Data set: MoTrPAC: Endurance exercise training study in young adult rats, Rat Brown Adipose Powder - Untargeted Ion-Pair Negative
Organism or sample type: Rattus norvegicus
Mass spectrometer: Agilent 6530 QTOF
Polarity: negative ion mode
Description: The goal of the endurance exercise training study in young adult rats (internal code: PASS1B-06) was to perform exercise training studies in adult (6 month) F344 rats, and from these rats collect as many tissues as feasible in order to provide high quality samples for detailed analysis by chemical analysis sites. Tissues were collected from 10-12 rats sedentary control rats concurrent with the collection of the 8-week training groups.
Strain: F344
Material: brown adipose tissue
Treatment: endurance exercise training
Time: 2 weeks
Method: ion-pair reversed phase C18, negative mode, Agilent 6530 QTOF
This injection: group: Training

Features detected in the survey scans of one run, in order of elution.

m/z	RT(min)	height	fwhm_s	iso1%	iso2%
571.854	14.81	4.7e3	12	-	-
656.830	14.81	4.6e3	7	-	-
545.279	14.81	4.3e3	7	-	-
486.876	14.81	4.0e3	13	-	-
434.238	14.81	3.7e3	5	-	-
570.329	14.81	3.5e3	5	-	-
741.808	14.81	3.3e3	7	-	-
629.245	14.81	3.1e3	5	-	-
826.787	14.81	2.2e3	8	-	-
665.095	14.83	1.1e4	11	-	-
835.049	14.83	5.5e3	11	-	-
1005.006	14.83	3.2e3	11	-	-
494.330	14.83	3.2e3	11	-	-
829.296	14.83	2.5e3	10	-	-
616.252	14.83	2.4e3	6	-	-
751.075	14.83	2.3e3	10	-	-
493.337	14.83	2.2e3	19	-	-
554.304	14.83	2.2e3	7	-	-
822.611	14.83	2.1e3	41	-	-
295.226	14.85	4.5e3	5	-	-
410.237	14.86	1.1e4	5	37	-
552.333	14.86	9.4e3	7	33	-
605.246	14.86	5.2e3	5	-	-
535.242	14.86	5.0e3	5	-	-
496.143	14.86	4.1e3	11	35	-
818.502	14.86	2.9e3	5	-	-
685.274	14.86	2.7e3	6	-	-
388.180	14.86	2.6e3	9	-	-
620.218	14.86	2.4e3	5	-	-
1018.408	14.86	2.1e3	9	-	-
592.252	14.88	1.1e4	7	29	-
826.471	14.88	1.0e4	5	51	-
651.376	14.88	8.0e3	10	38	27
673.359	14.88	7.9e3	10	40	-
407.188	14.88	7.6e3	12	-	-
653.299	14.88	5.9e3	9	-	-
557.384	14.88	5.7e3	5	-	-
586.261	14.88	5.2e3	5	-	-
592.303	14.88	5.0e3	6	-	-
848.453	14.88	4.8e3	5	-	-
225.186	14.88	4.5e3	8	-	-
833.464	14.88	3.9e3	4	-	-
471.216	14.88	3.9e3	5	-	-
461.289	14.88	3.0e3	6	-	-
558.293	14.88	2.7e3	15	-	-
640.284	14.88	2.7e3	4	-	-
852.584	14.88	2.2e3	8	-	-
637.360	14.88	2.1e3	9	-	-
531.348	14.90	1.1e4	5	34	-
561.256	14.90	1.0e4	5	32	-
751.277	14.90	9.9e3	5	35	-
836.253	14.90	9.0e3	5	26	-
130.944	14.90	7.6e3	16	-	-
929.494	14.90	6.8e3	5	50	-
921.231	14.90	5.2e3	5	-	-
802.470	14.90	5.1e3	5	44	-
1014.473	14.90	4.6e3	5	36	-
646.234	14.90	4.2e3	5	-	-
1019.612	14.90	4.2e3	4	-	-
660.349	14.90	3.7e3	7	-	-
995.612	14.90	3.4e3	4	-	-
731.211	14.90	2.9e3	4	-	-
677.233	14.90	2.5e3	8	-	-
762.208	14.90	2.4e3	6	-	-
830.506	14.90	2.2e3	5	-	-
568.311	14.91	7.5e3	6	41	-
594.342	14.91	5.1e3	4	-	-
920.026	14.91	3.4e3	13	-	-
566.331	14.91	3.2e3	5	46	-
581.120	14.91	2.9e3	10	-	-
337.188	14.91	2.3e3	10	-	-
1099.449	14.91	2.3e3	5	-	-
594.302	14.93	7.8e3	4	32	-
750.072	14.93	6.5e3	11	-	-
367.217	14.93	3.7e3	5	-	-
843.313	14.93	3.6e3	10	-	-
928.291	14.93	3.0e3	9	-	-
666.098	14.93	2.6e3	12	-	-
1013.267	14.93	2.1e3	9	-	-
303.233	14.95	8.4e3	6	21	-
850.467	14.95	7.7e3	4	-	-
892.515	14.95	7.1e3	4	-	-
328.192	14.95	6.5e3	5	-	-
1026.321	14.95	5.4e3	7	47	-
714.297	14.95	5.3e3	5	41	-
835.511	14.95	5.0e3	5	45	-
694.233	14.95	5.0e3	5	-	-
706.282	14.95	4.7e3	5	-	-
758.336	14.95	4.4e3	10	-	-
435.211	14.95	4.1e3	5	-	-
779.210	14.95	3.3e3	5	-	-
944.943	14.95	3.0e3	7	-	-
639.408	14.95	3.0e3	6	-	-
799.276	14.95	2.8e3	5	-	-
506.348	14.95	2.6e3	6	-	-
161.093	14.95	2.5e3	8	-	-
436.253	14.95	2.2e3	4	-	-
864.186	14.95	2.2e3	4	-	-
826.469	14.96	1.0e4	5	-	-
1002.320	14.96	7.9e3	6	49	20
811.513	14.96	7.7e3	5	40	-
482.348	14.96	6.2e3	5	-	-
953.493	14.96	4.8e3	5	58	-
1067.613	14.96	4.7e3	5	-	-
485.324	14.96	3.2e3	6	-	-
740.256	14.96	3.2e3	5	-	-
933.430	14.96	2.8e3	5	-	-
205.083	14.96	2.6e3	7	-	-
1038.472	14.96	2.4e3	9	-	-
1010.605	14.96	2.2e3	4	-	-
775.275	14.98	1.1e4	5	32	-
526.292	14.98	8.6e3	7	-	-
860.252	14.98	8.5e3	5	40	-
1001.563	14.98	6.5e3	4	-	-
755.210	14.98	6.1e3	5	35	-
945.229	14.98	5.5e3	5	28	-
682.281	14.98	4.1e3	4	-	-
840.188	14.98	4.1e3	5	-	-
986.605	14.98	3.4e3	5	-	-
925.165	14.98	2.7e3	6	-	-
1030.208	14.98	2.5e3	7	-	-
919.466	14.98	2.0e3	6	-	-
1148.652	15.00	9.9e3	4	73	29
687.324	15.00	6.5e3	6	39	-
1128.587	15.00	6.5e3	5	62	-
684.349	15.00	5.3e3	6	53	-
1094.558	15.00	3.5e3	5	-	-
528.308	15.00	3.3e3	5	-	-
446.286	15.00	2.6e3	5	-	-
854.501	15.00	2.5e3	7	-	-
588.334	15.00	2.3e3	6	-	-
897.479	15.00	2.1e3	5	-	-
1115.183	15.00	2.1e3	5	-	-
655.421	15.01	1.0e4	5	46	-
826.222	15.01	6.8e3	6	31	-
543.308	15.01	6.5e3	4	-	-
1143.583	15.01	5.2e3	4	-	-
620.357	15.01	4.5e3	5	-	-
1104.587	15.01	4.3e3	5	68	-
1074.318	15.01	4.3e3	8	45	-
911.199	15.01	3.8e3	4	-	-
540.331	15.01	3.6e3	7	-	-
546.283	15.01	3.0e3	6	-	-
463.301	15.01	2.3e3	3	-	-
996.176	15.01	2.3e3	6	-	-
558.286	15.03	6.7e3	4	-	-
1175.598	15.03	5.9e3	4	48	-
646.233	15.03	4.9e3	6	34	-
386.236	15.03	3.6e3	5	-	-
1165.566	15.03	3.5e3	6	59	-
970.351	15.03	2.3e3	6	62	-
660.349	15.05	1.1e4	6	38	-
844.516	15.05	6.9e3	6	-	-
1097.676	15.05	5.2e3	4	80	-
504.310	15.05	5.2e3	4	-	-
1080.587	15.05	5.2e3	4	70	-
830.500	15.05	4.3e3	6	45	-
731.211	15.05	3.4e3	6	-	-
564.334	15.05	2.9e3	6	-	-
554.303	15.05	2.8e3	4	-	-
533.289	15.05	2.3e3	5	-	-
921.230	15.06	1.1e4	6	27	-
858.531	15.06	8.2e3	5	47	24
271.228	15.06	8.0e3	4	-	-
1006.207	15.06	6.6e3	6	30	-
557.290	15.06	6.1e3	4	-	-
1091.186	15.06	4.2e3	7	39	-
349.205	15.06	3.4e3	5	-	-
816.486	15.06	3.0e3	5	46	-
1176.163	15.06	2.4e3	8	-	-
496.267	15.08	8.9e3	5	-	-
447.214	15.08	5.2e3	4	-	-
943.510	15.08	2.7e3	5	-	-
496.233	15.10	7.2e3	7	-	-
251.201	15.10	6.2e3	5	-	-
679.307	15.10	6.0e3	5	34	-
1116.635	15.10	6.0e3	5	54	31
1072.301	15.10	2.7e3	8	39	-
671.354	15.10	2.1e3	6	-	-
852.237	15.11	8.4e3	6	39	-
937.215	15.11	5.2e3	6	41	-
472.302	15.11	4.4e3	6	-	-
1022.193	15.11	3.6e3	5	40	-
611.271	15.11	3.4e3	4	-	-
1107.169	15.11	3.0e3	5	-	-
1192.147	15.11	2.1e3	5	-	-
631.335	15.13	9.8e3	5	43	12
647.321	15.13	9.4e3	5	-	-
307.196	15.13	9.0e3	5	-	-
567.289	15.13	5.1e3	4	-	-
628.363	15.13	4.4e3	6	51	-
648.337	15.13	3.4e3	4	-	-
464.279	15.13	3.2e3	4	-	-
897.231	15.15	9.5e3	6	-	-
573.422	15.15	7.5e3	5	30	-
1052.652	15.15	7.1e3	4	41	-
1067.185	15.15	5.3e3	6	28	-
636.351	15.15	5.1e3	5	-	-
834.532	15.15	4.6e3	5	53	-
1076.652	15.15	3.9e3	6	57	26
569.320	15.15	3.4e3	10	-	-
765.469	15.15	3.3e3	5	42	-
367.231	15.15	3.2e3	13	-	-
1161.629	15.15	2.3e3	4	-	-
1138.634	15.15	2.1e3	4	-	-
1048.362	15.15	2.0e3	10	48	-
982.208	15.16	6.9e3	5	-	-
1152.163	15.16	3.7e3	6	-	-
316.921	15.16	3.2e3	12	-	-
592.325	15.16	3.1e3	6	-	-
571.854	15.18	5.9e3	11	-	-
473.230	15.18	5.8e3	5	29	-
486.876	15.18	5.8e3	13	-	-
656.832	15.18	5.5e3	11	-	-
607.262	15.18	5.4e3	5	-	-
741.809	15.18	5.0e3	9	-	-
297.244	15.18	4.8e3	7	-	-
231.943	15.18	4.2e3	11	-	-
826.787	15.18	3.7e3	9	-	-
629.244	15.18	3.2e3	4	-	-
558.208	15.18	3.0e3	4	-	-
574.333	15.18	2.5e3	6	-	-
457.400	15.18	2.4e3	4	-	-
643.185	15.18	2.1e3	4	-	-
424.178	15.20	1.0e4	12	27	-
572.303	15.20	1.0e4	6	27	-
381.232	15.20	8.9e3	5	-	-
401.899	15.20	6.3e3	10	-	-
470.262	15.20	5.7e3	34	-	-
679.247	15.20	5.2e3	6	-	-
594.133	15.20	4.5e3	11	31	-
544.283	15.20	4.0e3	63	-	-
656.367	15.20	3.7e3	6	-	-
764.087	15.20	3.6e3	10	31	-
764.225	15.20	3.5e3	4	-	-
679.110	15.20	3.4e3	10	37	-
849.202	15.20	3.1e3	4	-	-
593.367	15.20	2.8e3	7	-	-
849.065	15.20	2.7e3	9	-	-
657.278	15.20	2.4e3	7	-	-
1081.719	15.20	2.1e3	9	-	-
438.269	15.21	8.8e3	5	36	-
911.765	15.21	3.3e3	9	-	-
593.306	15.21	3.1e3	6	-	-
801.530	15.21	2.4e3	4	-	-
996.741	15.21	2.3e3	11	-	-
716.256	15.23	9.5e3	5	30	-
801.234	15.23	7.6e3	5	30	-
549.320	15.23	7.5e3	5	-	-
502.294	15.23	7.4e3	4	28	-
886.212	15.23	6.1e3	5	-	-
692.316	15.23	4.4e3	5	34	-
971.189	15.23	4.2e3	5	31	-
161.093	15.23	3.8e3	4	-	-
1056.168	15.23	2.8e3	4	-	-
461.362	15.23	2.7e3	5	-	-
719.276	15.23	2.5e3	4	-	-
673.367	15.23	2.5e3	6	-	-
1141.145	15.23	2.4e3	4	-	-
568.324	15.23	2.4e3	4	-	-
1030.620	15.23	2.3e3	3	-	-
563.272	15.25	1.1e4	4	30	-
753.291	15.25	9.0e3	5	38	-
687.382	15.25	6.8e3	7	43	-
458.350	15.25	6.5e3	6	36	-
648.249	15.25	6.5e3	4	-	-
838.269	15.25	6.2e3	4	33	-
425.258	15.25	5.9e3	6	29	-
461.323	15.25	5.4e3	5	32	-
733.226	15.25	5.0e3	4	-	-
386.196	15.25	4.5e3	4	-	-
923.247	15.25	4.3e3	4	-	-
543.326	15.25	3.8e3	5	-	-
1008.224	15.25	3.3e3	4	-	-
570.325	15.25	3.3e3	11	-	-
940.624	15.25	3.2e3	6	-	-
205.083	15.25	3.1e3	5	-	-
383.221	15.25	3.1e3	4	-	-
713.353	15.25	3.0e3	5	-	-
684.410	15.25	2.9e3	4	-	-
818.206	15.25	2.7e3	4	-	-
62.988	15.25	2.4e3	50	-	-
924.371	15.26	8.8e3	5	51	21
481.330	15.26	7.0e3	4	-	-
687.385	15.26	6.1e3	9	47	-
469.285	15.26	5.1e3	6	-	-
914.607	15.26	2.5e3	3	-	-
662.367	15.26	2.5e3	9	-	-
1078.670	15.28	9.2e3	5	53	-
622.234	15.28	7.8e3	5	23	-
973.626	15.28	7.0e3	4	-	-
1019.652	15.28	6.5e3	5	41	-
707.211	15.28	4.7e3	4	-	-
792.189	15.28	3.3e3	4	-	-
513.311	15.28	2.5e3	5	-	-
521.309	15.28	2.3e3	5	-	-
1041.633	15.28	2.3e3	5	-	-
534.282	15.30	8.9e3	4	31	-
728.281	15.30	5.6e3	10	-	-
362.195	15.30	5.5e3	5	-	-
359.220	15.30	4.8e3	5	-	-
1117.566	15.30	4.3e3	6	61	-
515.275	15.30	3.7e3	5	38	-
905.565	15.30	3.2e3	6	47	-
796.550	15.30	2.6e3	4	-	-
1134.656	15.31	5.7e3	6	62	24
382.297	15.31	4.5e3	5	-	-
143.991	15.31	3.7e3	15	-	-
385.271	15.31	3.3e3	6	-	-
1131.679	15.31	3.1e3	5	59	-
724.303	15.31	3.1e3	10	37	-
353.216	15.31	2.5e3	10	29	-
540.332	15.33	7.4e3	6	38	-
807.508	15.33	4.2e3	6	45	-
806.502	15.33	4.0e3	9	-	-
820.516	15.33	3.7e3	8	54	23
804.538	15.33	3.7e3	4	-	-
477.392	15.33	3.6e3	4	-	-
530.305	15.33	3.4e3	6	-	-
721.327	15.33	3.1e3	8	52	-
528.474	15.33	3.0e3	18	47	-
718.353	15.33	2.9e3	7	-	-
394.182	15.33	2.9e3	6	-	-
792.484	15.33	2.1e3	9	50	-
391.208	15.35	3.0e3	5	-	-
904.567	15.35	2.7e3	7	-	-
583.256	15.35	2.2e3	6	46	-
1045.666	15.36	9.4e3	5	58	23
950.386	15.36	7.8e3	6	54	24
351.221	15.36	5.7e3	5	-	-
608.356	15.36	4.1e3	7	-	-
1067.648	15.36	3.6e3	5	48	-
1152.161	15.36	2.8e3	5	50	-
569.343	15.36	2.6e3	9	-	-
982.673	15.36	2.3e3	5	56	-
1114.648	15.36	2.2e3	4	-	-
1152.625	15.36	2.2e3	5	51	-
568.343	15.36	2.1e3	5	-	-
572.316	15.38	9.8e3	6	30	-
684.298	15.38	8.4e3	5	33	-
982.209	15.38	6.6e3	6	35	13
484.365	15.38	4.8e3	7	41	-
1067.186	15.38	4.4e3	6	37	-
1094.649	15.38	4.3e3	7	65	-
704.298	15.38	3.4e3	5	-	-
381.247	15.38	3.4e3	13	-	-
1026.317	15.38	3.2e3	6	38	-
487.341	15.38	2.7e3	7	-	-
742.271	15.38	2.4e3	5	-	-
265.217	15.38	2.1e3	4	-	-
1058.603	15.40	1.0e4	5	61	22
1143.581	15.40	6.8e3	5	44	18
321.210	15.40	6.6e3	6	-	-
966.639	15.40	3.6e3	4	45	-
390.312	15.40	3.1e3	26	-	-
363.221	15.40	3.0e3	4	-	-
979.576	15.41	8.2e3	4	42	-
559.374	15.41	6.3e3	4	44	-
903.181	15.41	5.3e3	7	36	-
541.292	15.41	5.0e3	5	36	-
1064.553	15.41	4.7e3	5	43	-
645.277	15.41	3.4e3	5	-	-
622.371	15.41	2.7e3	6	-	-
1149.531	15.41	2.4e3	5	-	-
547.322	15.41	2.2e3	5	56	-
1084.619	15.43	9.4e3	5	57	24
818.204	15.43	8.3e3	7	34	-
665.340	15.43	7.2e3	5	-	-
662.365	15.43	6.6e3	5	-	-
1169.595	15.43	5.6e3	5	55	22
1163.645	15.43	5.1e3	7	68	30
988.159	15.43	4.0e3	7	39	-
506.326	15.43	3.2e3	6	-	-
566.349	15.43	2.7e3	5	-	-
774.565	15.45	9.8e3	5	52	17
1104.685	15.45	9.7e3	5	66	21
729.386	15.45	7.0e3	5	41	-
435.252	15.45	5.6e3	7	-	-
1189.661	15.45	4.6e3	5	57	-
1052.334	15.45	3.7e3	9	43	-
613.288	15.45	3.4e3	5	42	-
498.248	15.45	3.2e3	5	28	-
729.425	15.45	3.1e3	6	43	-
630.376	15.45	3.1e3	6	-	-
420.198	15.45	3.0e3	6	-	-
609.356	15.45	2.4e3	8	-	-
1073.136	15.45	2.4e3	7	-	-
923.246	15.46	9.5e3	5	34	16
1008.224	15.46	7.0e3	5	38	-
395.248	15.46	6.3e3	5	-	-
748.552	15.46	5.5e3	5	47	18
507.441	15.46	5.0e3	5	49	-
633.353	15.46	4.5e3	6	52	-
255.230	15.46	4.4e3	6	-	-
1093.202	15.46	4.2e3	5	37	-
1178.177	15.46	3.4e3	5	-	-
529.427	15.46	3.1e3	6	-	-
417.224	15.46	2.5e3	6	-	-
435.129	15.46	2.4e3	7	-	-
848.580	15.48	8.7e3	4	59	-
